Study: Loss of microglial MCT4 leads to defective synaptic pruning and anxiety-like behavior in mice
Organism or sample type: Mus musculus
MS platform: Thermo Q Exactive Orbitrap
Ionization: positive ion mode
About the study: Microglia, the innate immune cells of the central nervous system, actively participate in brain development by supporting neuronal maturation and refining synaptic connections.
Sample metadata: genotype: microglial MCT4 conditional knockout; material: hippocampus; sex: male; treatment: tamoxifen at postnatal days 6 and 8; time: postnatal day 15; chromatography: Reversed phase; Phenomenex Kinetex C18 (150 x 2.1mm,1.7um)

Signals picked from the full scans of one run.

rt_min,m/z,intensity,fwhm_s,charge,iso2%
1.16,168.010,3.8e4,4,-,-
1.16,182.996,3.8e4,9,-,-
1.17,107.518,5.5e4,11,-,-
1.17,236.995,4.7e4,5,-,-
1.18,99.011,2.1e5,52,-,-
1.18,159.006,6.2e4,37,-,-
1.19,130.534,1.1e5,12,-,-
1.19,391.284,4.1e4,4,-,-
1.20,82.022,2.0e5,44,-,-
1.20,199.030,1.8e5,24,-,-
1.20,183.982,5.7e4,6,-,-
1.20,112.520,5.6e4,7,-,-
1.20,138.055,3.4e4,3,-,-
1.20,196.017,5.1e5,11,-,-
1.20,104.030,4.9e5,21,-,-
1.20,138.496,3.1e5,23,-,-
1.20,123.041,2.8e5,36,-,-
1.20,209.946,2.8e5,21,-,-
1.20,208.040,2.5e5,10,-,-
1.20,151.036,2.5e5,21,-,-
1.20,207.985,1.8e5,40,-,-
1.20,367.150,1.7e5,7,1,-
1.20,255.944,1.4e5,10,-,-
1.20,171.006,1.3e5,23,-,-
1.20,261.917,1.2e5,4,-,-
1.20,182.977,1.1e5,22,-,-
1.20,164.930,1.0e5,29,-,-
1.20,163.491,9.4e4,8,-,-
1.20,213.983,8.7e4,5,-,-
1.20,144.102,6.1e4,62,-,-
1.20,417.847,5.1e4,10,-,-
1.20,179.991,4.5e4,21,-,-
1.20,106.029,3.9e4,17,-,-
1.20,199.015,3.8e4,6,-,-
1.20,143.959,3.2e4,3,-,-
1.20,273.955,3.1e4,2,-,-
1.20,246.862,3.1e4,3,-,-
1.20,103.034,3.1e4,2,-,-
1.21,68.993,3.3e5,51,-,-
1.21,102.533,2.5e5,24,-,-
1.21,111.541,2.3e5,21,-,-
1.21,102.013,2.2e5,46,-,-
1.21,110.016,2.1e5,10,-,-
1.21,154.984,1.8e5,6,-,-
1.21,193.974,1.8e5,4,1,-
1.21,123.049,1.5e5,10,-,-
1.21,185.024,1.4e5,8,-,-
1.21,162.998,1.0e5,15,-,-
1.21,180.045,8.6e4,10,-,-
1.21,245.945,8.4e4,3,-,-
1.21,174.999,8.4e4,4,-,-
1.21,107.529,7.4e4,29,-,-
1.21,119.037,7.1e4,12,-,-
1.21,180.472,6.1e4,20,-,-
1.21,190.993,6.0e4,16,-,-
1.21,104.532,5.7e4,8,-,-
1.21,326.920,5.6e4,6,-,-
1.21,277.965,5.4e4,40,-,-
1.21,165.983,5.1e4,16,-,-
1.21,193.989,5.1e4,47,-,-
1.21,197.993,4.9e4,9,-,-
1.21,137.000,4.7e4,23,-,-
1.21,225.016,4.4e4,10,-,-
1.21,299.914,4.4e4,4,-,-
1.21,111.538,4.3e4,3,-,-
1.21,126.537,4.2e4,3,-,-
1.21,157.029,4.1e4,7,-,-
1.21,136.931,3.9e4,14,-,-
1.21,124.544,3.8e4,2,-,-
1.21,143.981,3.7e4,6,-,-
1.21,269.921,3.7e4,3,-,-
1.21,197.154,3.6e4,5,-,-
1.21,211.132,3.4e4,4,-,-
1.21,231.084,4.4e4,5,-,-
1.22,154.486,7.6e4,10,-,-
1.22,99.516,4.2e4,2,-,-
1.22,296.971,4.6e4,7,-,-
1.22,112.956,3.2e4,5,-,-
1.22,70.065,3.2e4,7,-,-
1.23,171.993,5.2e5,43,-,-
1.23,148.019,4.7e5,44,-,-
1.23,90.977,3.8e5,18,-,-
1.23,312.943,3.0e5,4,-,-
1.23,171.035,2.2e5,22,-,-
1.23,220.935,2.1e5,4,-,-
1.23,121.084,1.6e5,15,-,-
1.23,154.985,1.5e5,5,-,-
1.23,247.943,1.3e5,29,-,-
1.23,227.983,1.2e5,29,-,-
1.23,288.921,1.1e5,2,-,-
1.23,339.904,9.6e4,5,-,-
1.23,220.891,6.8e4,39,-,-
1.23,366.865,6.4e4,4,-,-
1.23,142.978,6.0e4,24,-,-
1.23,167.006,4.3e4,3,-,-
1.23,121.101,4.0e4,6,-,-
1.23,280.962,3.7e4,10,-,-
1.23,124.087,3.5e4,2,-,-
1.24,110.024,2.2e5,23,-,-
1.24,142.948,2.2e5,10,-,-
